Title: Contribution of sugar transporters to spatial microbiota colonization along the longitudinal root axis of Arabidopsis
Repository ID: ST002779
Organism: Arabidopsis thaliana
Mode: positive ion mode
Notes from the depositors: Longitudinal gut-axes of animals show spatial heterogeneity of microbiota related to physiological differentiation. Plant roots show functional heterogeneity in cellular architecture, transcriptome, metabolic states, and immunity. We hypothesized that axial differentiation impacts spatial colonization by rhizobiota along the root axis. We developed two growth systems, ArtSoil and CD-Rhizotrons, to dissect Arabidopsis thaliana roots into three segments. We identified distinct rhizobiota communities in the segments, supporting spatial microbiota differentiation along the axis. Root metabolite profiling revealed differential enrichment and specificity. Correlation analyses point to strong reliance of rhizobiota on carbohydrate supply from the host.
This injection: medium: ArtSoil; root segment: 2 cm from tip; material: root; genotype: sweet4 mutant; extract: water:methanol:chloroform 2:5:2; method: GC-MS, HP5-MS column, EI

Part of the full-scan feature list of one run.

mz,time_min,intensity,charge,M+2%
102.1,6.86,2.5e4,-,-
169.1,6.87,4.1e4,1,-
154.1,6.87,4.0e4,-,-
97.1,6.87,3.9e4,1,5
83.1,6.87,3.9e4,1,-
87.1,6.87,2.2e4,-,-
126.0,6.87,1.7e4,-,-
82.1,6.87,1.6e4,-,-
139.1,6.87,1.5e4,-,-
96.1,6.87,1.5e4,-,-
124.1,6.87,1.2e4,1,-
281.0,6.91,1.7e4,1,18
83.1,6.94,4.2e4,-,-
169.1,6.94,3.9e4,1,-
154.1,6.94,3.6e4,1,-
97.1,6.94,3.5e4,1,-
87.1,6.94,2.0e4,-,-
139.1,6.94,1.7e4,1,-
126.0,6.94,1.7e4,-,-
82.1,6.94,1.4e4,-,-
96.1,6.94,1.3e4,-,-
84.1,6.98,7.2e4,1,-
183.1,6.98,3.3e4,-,-
265.1,6.99,5.2e4,1,6
226.1,6.99,3.5e4,1,5
142.1,6.99,1.9e4,-,-
211.1,6.99,1.7e4,-,-
152.0,7.07,7.0e4,1,4
167.1,7.07,2.4e4,1,5
73.1,7.12,1.9e6,1,11
133.0,7.12,1.1e6,1,8
86.0,7.12,2.6e5,1,15
100.0,7.12,2.5e5,1,17
72.0,7.12,2.3e5,-,-
89.0,7.12,2.0e5,1,5
132.0,7.12,6.5e4,-,-
70.0,7.12,5.2e4,-,-
115.0,7.12,3.5e4,-,-
116.0,7.12,2.2e4,-,-
61.0,7.12,2.1e4,1,-
